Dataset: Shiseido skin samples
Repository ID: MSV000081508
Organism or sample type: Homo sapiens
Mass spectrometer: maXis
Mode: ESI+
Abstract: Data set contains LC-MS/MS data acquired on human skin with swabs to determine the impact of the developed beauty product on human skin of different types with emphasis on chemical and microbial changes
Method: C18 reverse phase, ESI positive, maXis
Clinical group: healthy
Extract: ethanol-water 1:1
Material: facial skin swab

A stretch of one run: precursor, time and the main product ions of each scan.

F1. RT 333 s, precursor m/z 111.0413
[
79.0181 = 999
87.0059 = 646
88.0251 = 624
97.0276 = 925
109.0358 = 948
111.0416 = 771
]

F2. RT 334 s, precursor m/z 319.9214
[
173.1204 = 367
194.9102 = 477
206.9138 = 387
208.0856 = 387
214.9225 = 526
223.9289 = 375
232.9354 = 999
241.9406 = 856
261.9055 = 453
263.8776 = 400
270.0951 = 559
275.0828 = 444
297.1359 = 428
300.9043 = 359
]

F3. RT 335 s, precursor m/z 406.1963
[
149.0957 = 73
189.0452 = 75
241.9413 = 94
287.0777 = 73
332.8568 = 124
368.8778 = 90
372.8843 = 80
380.1904 = 104
386.8889 = 84
388.1824 = 314
388.8877 = 128
389.1904 = 86
398.8463 = 90
406.1908 = 999
]

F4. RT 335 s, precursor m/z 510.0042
[
227.1260 = 299
256.9712 = 296
270.2657 = 268
342.8979 = 302
400.1904 = 347
418.2755 = 477
426.8354 = 282
444.3377 = 308
454.8121 = 488
470.8040 = 322
474.1830 = 370
498.4876 = 999
507.4998 = 497
508.0002 = 816
]

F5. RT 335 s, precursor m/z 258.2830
[
111.0462 = 621
129.0545 = 999
147.0510 = 629
167.0736 = 285
251.1539 = 638
]

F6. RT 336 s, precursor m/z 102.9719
[
79.0164 = 174
84.9600 = 999
88.0239 = 404
96.9791 = 124
98.9672 = 81
102.9732 = 636
]

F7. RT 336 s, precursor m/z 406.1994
[
175.9719 = 34
177.9847 = 34
232.9399 = 35
251.1759 = 34
294.2031 = 40
314.8515 = 41
336.8857 = 35
361.0199 = 32
368.8857 = 63
370.8922 = 35
376.8695 = 37
387.8591 = 38
388.1827 = 274
406.1938 = 999
]

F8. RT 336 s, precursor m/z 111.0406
[
82.0163 = 86
88.0066 = 442
97.0273 = 176
100.0309 = 999
]

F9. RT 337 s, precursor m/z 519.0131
[
103.0803 = 256
184.0733 = 585
267.1215 = 336
282.1342 = 268
321.9322 = 322
381.8524 = 263
406.1937 = 235
433.9452 = 233
470.7979 = 320
495.9693 = 256
498.4925 = 736
507.5018 = 999
511.7872 = 327
516.5311 = 275
]

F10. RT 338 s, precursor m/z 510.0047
[
212.9262 = 301
309.2164 = 242
318.1593 = 333
380.1380 = 257
436.1629 = 321
451.4889 = 227
451.9430 = 269
455.8224 = 234
457.3611 = 239
487.7993 = 247
498.5010 = 572
499.0091 = 249
507.4969 = 999
508.0120 = 237
]

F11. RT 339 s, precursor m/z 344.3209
[
119.0979 = 81
212.9183 = 73
240.2274 = 77
250.9813 = 70
255.2332 = 999
256.2361 = 123
282.2778 = 138
284.2888 = 79
307.1624 = 74
325.8961 = 68
326.9131 = 70
336.8858 = 68
342.3620 = 183
344.3166 = 895
]

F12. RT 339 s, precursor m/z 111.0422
[
90.4984 = 290
90.5254 = 999
97.0294 = 222
]

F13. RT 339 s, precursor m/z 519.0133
[
386.4694 = 313
390.8636 = 351
397.3629 = 281
404.4941 = 348
428.8183 = 262
433.8160 = 297
461.1264 = 254
490.8239 = 254
495.9709 = 259
498.4987 = 624
501.3089 = 248
507.4995 = 999
509.4858 = 243
517.3851 = 332
]

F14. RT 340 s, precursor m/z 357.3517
[
175.0250 = 110
226.8956 = 135
282.2768 = 110
296.2926 = 157
309.9049 = 131
312.7819 = 116
318.9214 = 146
320.2903 = 120
321.8433 = 104
344.1460 = 126
349.2812 = 125
355.2409 = 125
355.3628 = 205
357.3480 = 999
]

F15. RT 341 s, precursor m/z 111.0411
[
74.9746 = 986
79.0217 = 999
97.0304 = 539
100.0132 = 532
]

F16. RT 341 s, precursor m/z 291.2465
[
93.0763 = 66
98.0972 = 92
119.0833 = 56
141.1049 = 218
149.1314 = 128
191.1391 = 73
231.2047 = 71
240.9253 = 61
242.2536 = 52
248.2340 = 164
248.8853 = 69
248.9327 = 53
260.9131 = 50
291.2433 = 999
]

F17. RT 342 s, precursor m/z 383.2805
[
227.1296 = 82
232.8613 = 70
247.2073 = 81
250.1947 = 101
272.8826 = 92
291.8925 = 71
305.1066 = 76
331.8944 = 85
338.1978 = 77
341.1388 = 86
372.8613 = 84
380.0851 = 79
381.2885 = 90
383.2785 = 999
]

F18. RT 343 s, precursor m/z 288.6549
[
107.0862 = 734
153.0611 = 637
172.0434 = 265
193.0428 = 469
203.9137 = 999
231.2132 = 707
260.9142 = 663
261.1317 = 548
269.9143 = 416
278.9213 = 804
287.1371 = 124
]

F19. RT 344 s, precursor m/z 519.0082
[
273.8665 = 210
283.1721 = 205
379.8842 = 150
438.4752 = 157
446.8234 = 144
487.8401 = 207
495.1494 = 166
499.0088 = 275
507.4982 = 999
507.5938 = 144
508.0065 = 256
516.3832 = 155
517.1201 = 202
517.3264 = 168
]

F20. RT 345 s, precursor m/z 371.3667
[
114.0935 = 13
151.1519 = 10
198.2232 = 10
239.2330 = 22
296.2942 = 778
297.2989 = 175
298.3016 = 16
317.8911 = 11
324.3418 = 10
336.8374 = 10
336.8871 = 11
356.0219 = 15
357.2130 = 12
371.3625 = 999
]

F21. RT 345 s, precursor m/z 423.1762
[
219.1376 = 30
222.9731 = 48
277.0028 = 74
351.1259 = 77
357.1504 = 32
369.1414 = 146
370.1489 = 29
378.0077 = 44
387.1498 = 139
389.1451 = 51
405.1601 = 999
406.1618 = 145
407.1663 = 68
423.1711 = 988
]

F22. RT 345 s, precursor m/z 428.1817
[
269.9179 = 100
276.9998 = 145
296.2948 = 140
351.1268 = 98
369.1342 = 205
387.1515 = 165
405.1583 = 611
406.1638 = 125
407.1493 = 98
408.4879 = 150
423.1723 = 399
424.1805 = 104
426.1627 = 103
428.1780 = 999
]

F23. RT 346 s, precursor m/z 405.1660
[
222.9718 = 987
238.0546 = 325
240.9861 = 361
287.1950 = 428
303.1681 = 346
351.1295 = 592
362.1854 = 410
367.1485 = 522
385.1704 = 807
386.1561 = 547
386.8903 = 583
387.1538 = 999
388.1561 = 337
403.2734 = 480
]

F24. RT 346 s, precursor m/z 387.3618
[
243.1642 = 51
259.1599 = 61
267.1638 = 57
287.1917 = 180
296.2959 = 999
297.2981 = 299
305.2018 = 86
353.3712 = 58
367.1462 = 257
368.1526 = 123
369.0119 = 52
385.1561 = 420
385.2960 = 62
387.3593 = 663
]

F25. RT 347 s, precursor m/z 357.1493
[
253.9210 = 208
262.1387 = 219
271.9334 = 257
272.9271 = 201
277.1582 = 215
327.8874 = 344
330.8997 = 188
331.2018 = 387
336.2677 = 257
339.0270 = 203
349.0301 = 199
355.1529 = 999
355.2294 = 264
357.1479 = 849
]

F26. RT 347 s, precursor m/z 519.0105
[
234.8904 = 298
394.1837 = 304
395.4720 = 364
404.4810 = 295
444.8525 = 334
480.4899 = 568
487.5585 = 367
491.0662 = 310
498.4896 = 632
499.0033 = 404
507.5128 = 999
510.0120 = 352
517.1150 = 680
517.3369 = 455
]

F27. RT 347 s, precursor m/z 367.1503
[
225.1436 = 67
243.1654 = 167
259.1541 = 155
261.1737 = 249
269.1796 = 139
279.1772 = 60
287.1913 = 515
305.1997 = 298
306.2025 = 108
312.1250 = 56
314.8788 = 60
323.2097 = 57
349.1367 = 64
367.1477 = 999
]

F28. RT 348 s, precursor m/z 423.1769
[
301.1641 = 42
323.0700 = 48
351.1296 = 114
355.1494 = 56
360.3907 = 50
369.1371 = 213
387.1499 = 265
394.0154 = 48
405.1629 = 634
405.8375 = 43
406.1630 = 196
407.1638 = 82
421.2018 = 46
423.1725 = 999
]

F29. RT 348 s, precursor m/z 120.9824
[
84.9599 = 999
84.9847 = 34
85.0973 = 19
85.8996 = 16
102.9717 = 357
120.9818 = 384
]

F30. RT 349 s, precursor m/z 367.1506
[
225.1514 = 197
241.1434 = 128
242.1454 = 150
243.1615 = 186
259.1631 = 184
261.1692 = 275
269.1801 = 353
279.1868 = 279
287.1904 = 999
303.1863 = 203
305.1967 = 665
306.2001 = 151
323.2041 = 206
349.1352 = 193
]

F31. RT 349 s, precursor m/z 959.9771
[
438.2176 = 120
540.6797 = 158
553.8017 = 215
670.3861 = 154
715.4539 = 137
768.7947 = 139
815.1757 = 124
824.7640 = 185
857.3066 = 148
867.1256 = 126
882.3141 = 139
916.0805 = 130
934.4810 = 180
959.9655 = 999
]

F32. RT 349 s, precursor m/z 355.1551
[
164.9890 = 100
192.1085 = 135
254.8839 = 101
265.9281 = 75
268.2642 = 81
282.2785 = 168
307.0736 = 126
308.9092 = 171
311.1035 = 80
320.2187 = 98
332.9112 = 122
337.8979 = 80
353.1923 = 77
355.1562 = 999
]

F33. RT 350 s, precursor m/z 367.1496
[
190.0467 = 235
197.1736 = 172
206.1213 = 181
223.1327 = 174
225.1524 = 338
243.1638 = 179
259.1604 = 337
261.1723 = 949
280.9275 = 226
287.1870 = 864
288.1866 = 396
302.6767 = 165
305.2016 = 999
318.8769 = 157
]

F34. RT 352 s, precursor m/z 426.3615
[
101.0628 = 155
189.0506 = 182
278.0131 = 210
307.2635 = 855
307.2976 = 228
308.2670 = 378
311.9122 = 204
338.8881 = 165
388.1504 = 321
406.1738 = 200
407.8654 = 197
408.1818 = 235
423.1729 = 384
426.3635 = 999
]

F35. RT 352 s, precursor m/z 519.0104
[
155.9836 = 226
181.1041 = 228
228.9102 = 280
297.0950 = 324
320.1932 = 272
323.3227 = 254
371.6964 = 223
442.4879 = 265
451.9901 = 241
507.5023 = 999
511.0180 = 265
516.5034 = 324
516.8087 = 363
517.3850 = 306
]

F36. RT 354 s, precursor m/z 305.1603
[
91.0522 = 7
153.0143 = 9
201.9931 = 7
212.2386 = 34
229.0730 = 49
246.9050 = 45
249.0703 = 39
252.8676 = 64
264.0789 = 47
265.1353 = 52
280.0592 = 58
287.1569 = 69
303.0401 = 34
305.1571 = 999
]

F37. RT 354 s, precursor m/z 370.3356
[
231.0504 = 236
270.8711 = 253
280.9291 = 241
293.8871 = 200
296.2964 = 579
297.2972 = 188
302.8655 = 231
314.9912 = 317
335.1867 = 548
336.1988 = 193
336.8984 = 215
349.9164 = 188
350.8951 = 236
353.2024 = 999
]

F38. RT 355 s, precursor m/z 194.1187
[
92.9217 = 69
140.9601 = 261
152.9539 = 371
158.9712 = 185
163.9630 = 306
164.0980 = 340
166.0805 = 199
174.9725 = 947
175.0499 = 244
176.9375 = 306
176.9815 = 999
179.0659 = 309
184.0947 = 137
194.1209 = 955
]

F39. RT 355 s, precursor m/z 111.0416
[
79.0187 = 999
88.0202 = 99
91.0318 = 678
97.0381 = 853
99.0133 = 654
]

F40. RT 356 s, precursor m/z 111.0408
[
74.9315 = 74
79.0202 = 257
82.0234 = 159
87.0037 = 151
88.0236 = 999
91.0290 = 122
97.0298 = 997
100.0337 = 180
100.0535 = 27
]

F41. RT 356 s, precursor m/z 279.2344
[
81.0688 = 449
121.0995 = 241
137.1332 = 208
159.1171 = 202
173.1344 = 217
175.1444 = 266
209.1549 = 241
212.9163 = 281
251.0806 = 301
261.9053 = 273
266.0582 = 311
266.9209 = 262
269.9323 = 219
279.2361 = 999
]

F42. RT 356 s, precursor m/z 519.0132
[
184.0780 = 202
215.1313 = 200
342.3986 = 189
361.7986 = 233
394.7789 = 191
425.8121 = 166
433.4989 = 207
440.2037 = 176
451.4941 = 207
493.2576 = 184
498.4954 = 393
507.4993 = 999
508.0122 = 180
516.5076 = 328
]

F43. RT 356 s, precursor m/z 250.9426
[
151.0964 = 592
186.9221 = 572
198.9305 = 276
202.9637 = 125
214.9240 = 502
221.0983 = 341
231.0545 = 311
234.9473 = 999
239.9297 = 647
240.1656 = 161
242.1081 = 166
]

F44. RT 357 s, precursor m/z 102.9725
[
74.9758 = 253
79.0194 = 571
84.9592 = 999
88.0234 = 395
]

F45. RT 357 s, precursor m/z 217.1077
[
85.1031 = 65
170.0426 = 118
180.9479 = 47
207.1180 = 112
212.9207 = 18
217.1053 = 999
]

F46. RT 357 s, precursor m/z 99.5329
[
86.9991 = 23
88.0235 = 999
91.0299 = 129
97.0298 = 654
]

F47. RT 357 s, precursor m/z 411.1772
[
227.1718 = 39
241.1447 = 60
243.1644 = 61
261.1707 = 86
287.1892 = 102
297.1923 = 46
319.8389 = 36
329.1970 = 37
331.2157 = 342
349.2290 = 108
393.1616 = 279
394.1665 = 60
402.6825 = 38
411.1735 = 999
]

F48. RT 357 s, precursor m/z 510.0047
[
217.0931 = 297
244.1030 = 307
280.2611 = 264
281.1357 = 362
373.7218 = 359
400.6752 = 385
418.8440 = 294
428.1421 = 294
454.9444 = 313
455.2418 = 385
457.8172 = 323
498.4979 = 999
507.5042 = 839
507.9879 = 708
]

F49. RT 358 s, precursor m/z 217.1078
[
156.9570 = 663
174.9863 = 999
185.0958 = 654
]

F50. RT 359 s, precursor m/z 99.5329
[
79.0157 = 132
82.0215 = 153
88.0237 = 999
91.8734 = 138
97.0309 = 355
]

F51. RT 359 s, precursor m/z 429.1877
[
225.1609 = 64
243.1621 = 112
259.1644 = 68
277.8618 = 43
287.1911 = 130
305.1983 = 101
331.2168 = 130
332.2259 = 54
349.2265 = 45
393.1643 = 195
394.1663 = 51
411.1728 = 999
412.1750 = 157
413.1727 = 182
]

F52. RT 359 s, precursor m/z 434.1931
[
243.1576 = 241
261.1768 = 212
287.1950 = 282
331.2141 = 185
332.2141 = 176
349.2312 = 227
393.1545 = 175
397.0183 = 175
411.1754 = 999
412.1762 = 241
415.1691 = 193
419.1921 = 209
426.9944 = 206
429.1762 = 251
]

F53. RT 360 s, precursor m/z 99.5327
[
79.0205 = 259
88.0234 = 999
90.5286 = 221
97.0289 = 497
99.5332 = 501
]

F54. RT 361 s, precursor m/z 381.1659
[
210.8891 = 153
225.1532 = 164
261.1815 = 247
283.1925 = 309
298.2418 = 143
299.2461 = 149
301.2066 = 758
319.2177 = 350
320.2213 = 145
337.2284 = 227
355.2076 = 165
363.1468 = 250
364.1609 = 250
381.1619 = 999
]

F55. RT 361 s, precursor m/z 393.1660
[
113.1309 = 273
240.1204 = 355
241.1500 = 479
288.1920 = 295
292.8723 = 311
297.2451 = 634
298.2595 = 409
305.1962 = 644
313.2155 = 268
331.2154 = 999
332.2169 = 241
332.2292 = 260
344.8799 = 363
393.1617 = 577
]

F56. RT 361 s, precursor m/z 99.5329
[
79.0200 = 186
88.0237 = 999
91.0288 = 133
97.0289 = 846
]

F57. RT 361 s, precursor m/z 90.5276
[
80.0155 = 218
88.0240 = 999
]

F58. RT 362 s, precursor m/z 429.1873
[
149.0116 = 138
227.1296 = 110
230.9409 = 140
245.0866 = 140
257.0813 = 122
322.8830 = 198
331.3893 = 112
335.2027 = 112
336.8940 = 116
349.2233 = 160
389.0005 = 148
399.1653 = 368
411.1736 = 999
413.2853 = 112
]

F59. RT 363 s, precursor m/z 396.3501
[
133.0898 = 223
190.9681 = 116
241.1487 = 133
261.2015 = 126
301.2016 = 323
307.2633 = 313
308.2639 = 234
319.2150 = 143
329.1981 = 135
363.1538 = 149
366.8661 = 116
376.0227 = 174
381.1570 = 613
396.3510 = 999
]

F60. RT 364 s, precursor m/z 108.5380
[
88.5190 = 418
98.5130 = 999
100.5138 = 488
100.5341 = 377
]

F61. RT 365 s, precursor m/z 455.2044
[
225.1513 = 138
241.1453 = 122
243.1658 = 118
261.1719 = 80
269.1811 = 67
287.1922 = 112
355.2138 = 67
357.2410 = 87
375.2410 = 242
376.2427 = 125
433.4871 = 58
437.1858 = 999
438.1898 = 157
455.1982 = 586
]

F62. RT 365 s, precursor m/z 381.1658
[
172.9453 = 250
191.0016 = 350
227.0946 = 223
241.1521 = 210
287.8698 = 291
301.2050 = 999
319.2177 = 390
323.2167 = 281
335.8677 = 281
344.1896 = 291
361.9748 = 278
362.4020 = 213
363.1587 = 213
381.1628 = 510
]

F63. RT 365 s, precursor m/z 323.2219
[
99.0437 = 100
152.0938 = 87
207.0488 = 81
212.9261 = 85
225.9258 = 126
277.0905 = 272
290.8807 = 87
292.9098 = 155
301.6862 = 92
303.1798 = 55
321.2312 = 128
321.2481 = 158
323.2217 = 999
]

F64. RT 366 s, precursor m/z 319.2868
[
151.0965 = 999
152.1045 = 204
206.9157 = 241
232.9312 = 185
233.0778 = 169
236.8660 = 165
241.9411 = 154
250.9482 = 208
261.9085 = 246
281.9161 = 169
290.8996 = 156
316.0903 = 187
317.1495 = 160
317.2047 = 620
]

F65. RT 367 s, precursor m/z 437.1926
[
225.1542 = 41
243.1613 = 30
261.1726 = 49
287.1870 = 52
331.2151 = 71
357.2285 = 34
365.1466 = 51
375.2424 = 112
376.2496 = 31
383.1574 = 35
401.1650 = 43
419.1754 = 319
420.1803 = 40
437.1885 = 999
]

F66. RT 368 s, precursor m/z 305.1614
[
181.0812 = 94
199.0786 = 59
249.8964 = 110
249.9371 = 52
277.0065 = 37
285.0744 = 15
285.9079 = 22
287.1338 = 38
288.8919 = 52
291.9097 = 84
297.9203 = 83
303.1330 = 20
305.1586 = 999
]

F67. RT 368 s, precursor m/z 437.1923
[
222.9724 = 25
243.1595 = 23
279.1860 = 24
331.2191 = 35
365.1527 = 48
366.1465 = 28
375.2384 = 43
383.1536 = 34
401.1672 = 79
419.1788 = 426
420.1784 = 45
421.1810 = 23
425.0054 = 25
437.1881 = 999
]

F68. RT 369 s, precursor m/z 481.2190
[
241.1561 = 46
243.1639 = 113
251.0768 = 35
261.1725 = 135
279.1820 = 35
287.1899 = 81
313.2066 = 61
331.2227 = 47
349.2303 = 42
375.2476 = 120
401.2587 = 142
419.2678 = 144
420.2793 = 48
481.2129 = 999
]

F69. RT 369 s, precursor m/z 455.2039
[
287.1973 = 326
301.9035 = 177
313.2031 = 253
333.1961 = 207
335.3686 = 185
356.0905 = 273
358.2344 = 201
360.8002 = 181
373.2171 = 239
374.8067 = 285
375.2426 = 836
376.2435 = 177
437.1873 = 999
438.1983 = 320
]

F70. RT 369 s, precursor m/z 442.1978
[
195.1273 = 176
259.0029 = 147
277.0062 = 175
363.3091 = 734
365.1489 = 253
381.2742 = 186
383.1581 = 271
401.1635 = 151
419.1773 = 924
420.1874 = 167
421.1785 = 172
437.1877 = 999
438.1848 = 212
442.1923 = 408
]

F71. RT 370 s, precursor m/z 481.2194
[
225.1521 = 20
243.1630 = 62
261.1734 = 62
279.1826 = 20
287.1917 = 24
305.2018 = 29
313.2049 = 27
331.2125 = 33
349.2246 = 21
375.2422 = 56
401.2585 = 62
419.2679 = 113
420.2689 = 27
481.2145 = 999
]

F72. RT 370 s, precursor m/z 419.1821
[
205.2009 = 174
278.0096 = 193
316.8684 = 188
320.0574 = 149
330.9057 = 200
341.2661 = 548
365.1447 = 384
367.1360 = 165
376.6933 = 157
383.1564 = 503
401.1661 = 999
402.1735 = 325
403.1942 = 180
416.0010 = 161
]

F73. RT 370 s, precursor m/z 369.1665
[
136.9180 = 154
172.9474 = 286
190.9545 = 423
190.9918 = 128
211.9591 = 95
257.0739 = 105
280.9363 = 105
283.2696 = 168
290.0684 = 117
290.8551 = 132
321.1196 = 132
349.6844 = 107
358.7157 = 107
369.1624 = 999
]

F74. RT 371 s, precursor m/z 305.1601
[
189.0481 = 72
212.2397 = 45
223.1371 = 39
268.2171 = 51
271.0458 = 21
273.1634 = 66
292.9128 = 26
303.0535 = 49
303.1908 = 43
305.1574 = 999
]

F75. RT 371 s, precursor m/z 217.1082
[
132.0525 = 61
176.0965 = 97
177.0903 = 79
181.1814 = 36
181.8554 = 17
205.0398 = 103
206.9619 = 62
207.8026 = 26
217.1058 = 999
]

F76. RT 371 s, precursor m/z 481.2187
[
225.1566 = 83
243.1632 = 93
261.1756 = 38
287.1902 = 41
305.2012 = 37
313.2046 = 47
331.2140 = 82
357.2330 = 39
375.2403 = 102
401.2591 = 161
402.2616 = 30
419.2673 = 213
420.2794 = 30
481.2133 = 999
]

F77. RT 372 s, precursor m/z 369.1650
[
154.9326 = 154
172.9416 = 127
190.9553 = 211
193.9479 = 98
283.2640 = 999
283.3382 = 114
289.2037 = 124
296.1667 = 89
296.2937 = 119
305.8607 = 96
322.1309 = 88
337.8943 = 130
351.1550 = 196
369.1638 = 533
]

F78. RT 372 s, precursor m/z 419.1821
[
189.0460 = 362
193.0557 = 289
240.9851 = 435
290.8974 = 311
331.9292 = 298
340.0137 = 346
350.8662 = 339
365.1461 = 999
366.1509 = 777
375.8699 = 279
383.1574 = 878
386.1526 = 295
401.1705 = 945
402.1657 = 764
]

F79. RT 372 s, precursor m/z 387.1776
[
136.9254 = 128
172.9461 = 106
190.9528 = 182
208.9710 = 174
233.8992 = 103
281.8870 = 101
332.8660 = 104
334.8590 = 109
368.8760 = 177
369.1609 = 999
370.1638 = 238
371.1619 = 110
385.3889 = 114
387.1732 = 788
]

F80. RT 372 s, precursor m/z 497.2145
[
187.1049 = 82
210.9589 = 76
228.9634 = 73
254.9516 = 86
257.1085 = 210
272.9581 = 131
275.1193 = 374
276.1148 = 72
293.1288 = 357
323.0849 = 88
341.0962 = 75
403.0986 = 119
481.2237 = 87
497.2101 = 999
]

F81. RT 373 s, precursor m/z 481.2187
[
228.0587 = 53
239.0938 = 52
241.1477 = 110
243.1607 = 96
261.1712 = 85
287.1904 = 138
331.2142 = 103
375.2435 = 77
393.2543 = 46
401.2591 = 65
417.2503 = 39
419.2685 = 215
464.8710 = 39
481.2150 = 999
]

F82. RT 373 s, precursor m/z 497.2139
[
144.9808 = 82
172.9793 = 91
192.9496 = 111
257.1051 = 162
272.9587 = 130
275.1182 = 319
277.1329 = 127
290.9721 = 105
293.1277 = 426
323.0832 = 330
385.1126 = 83
404.0961 = 79
479.2077 = 236
497.2076 = 999
]

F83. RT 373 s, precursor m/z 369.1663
[
154.9269 = 37
190.9545 = 92
208.9697 = 27
225.1187 = 27
280.8441 = 34
281.2086 = 29
282.9334 = 30
283.2630 = 999
296.3010 = 39
321.1202 = 33
351.1540 = 45
367.2217 = 33
367.2555 = 42
369.1636 = 104
]

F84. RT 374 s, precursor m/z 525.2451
[
189.0451 = 39
233.0698 = 41
243.1619 = 58
261.1706 = 31
287.1877 = 50
305.2060 = 27
313.2093 = 27
331.2173 = 85
375.2420 = 53
419.2727 = 65
445.2834 = 178
446.2890 = 67
447.3002 = 31
525.2398 = 999
]

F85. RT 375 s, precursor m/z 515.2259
[
210.9604 = 89
272.9655 = 62
275.1158 = 177
293.1260 = 256
303.1099 = 66
323.0771 = 120
349.0681 = 56
385.0787 = 69
403.0882 = 152
467.8261 = 53
479.1971 = 63
497.2093 = 999
498.2069 = 152
515.2200 = 513
]

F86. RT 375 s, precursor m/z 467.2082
[
102.0690 = 61
152.0596 = 80
191.0797 = 90
198.9655 = 208
307.8591 = 78
311.0886 = 178
355.0834 = 143
359.9592 = 80
371.8787 = 100
385.2921 = 130
399.8589 = 74
401.8679 = 61
446.8629 = 100
467.2013 = 999
]

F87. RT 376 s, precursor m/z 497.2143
[
187.1004 = 69
221.1055 = 69
239.0955 = 63
272.9570 = 108
275.1120 = 166
277.1375 = 83
293.1289 = 373
323.0831 = 130
341.1030 = 75
361.8328 = 61
385.0843 = 101
403.0939 = 75
483.2596 = 82
497.2087 = 999
]

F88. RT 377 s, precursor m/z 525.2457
[
225.1555 = 95
227.2017 = 100
228.2031 = 66
251.0803 = 90
261.1786 = 76
310.9055 = 90
349.2343 = 87
381.8526 = 78
401.2637 = 88
419.2655 = 160
437.9903 = 77
445.2854 = 203
477.9651 = 63
525.2401 = 999
]

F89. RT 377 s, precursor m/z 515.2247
[
111.0819 = 174
119.0840 = 177
162.9966 = 344
210.9636 = 152
272.9616 = 159
275.1141 = 176
293.1292 = 282
302.1415 = 161
303.1202 = 161
339.8874 = 210
478.3782 = 177
497.2049 = 999
505.8095 = 199
515.2189 = 548
]

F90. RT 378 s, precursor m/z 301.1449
[
207.0496 = 134
218.8929 = 133
234.1977 = 147
236.9138 = 167
248.9253 = 100
249.0590 = 123
257.1422 = 180
266.9431 = 110
278.7373 = 33
280.8951 = 84
282.9110 = 142
299.1171 = 231
301.1465 = 999
]

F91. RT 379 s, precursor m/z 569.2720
[
189.0462 = 30
227.1984 = 34
233.0672 = 35
251.0765 = 50
262.9221 = 26
277.0998 = 37
313.2099 = 25
331.2119 = 28
375.2504 = 47
383.3616 = 23
401.2590 = 25
489.3142 = 136
490.3072 = 49
569.2656 = 999
]
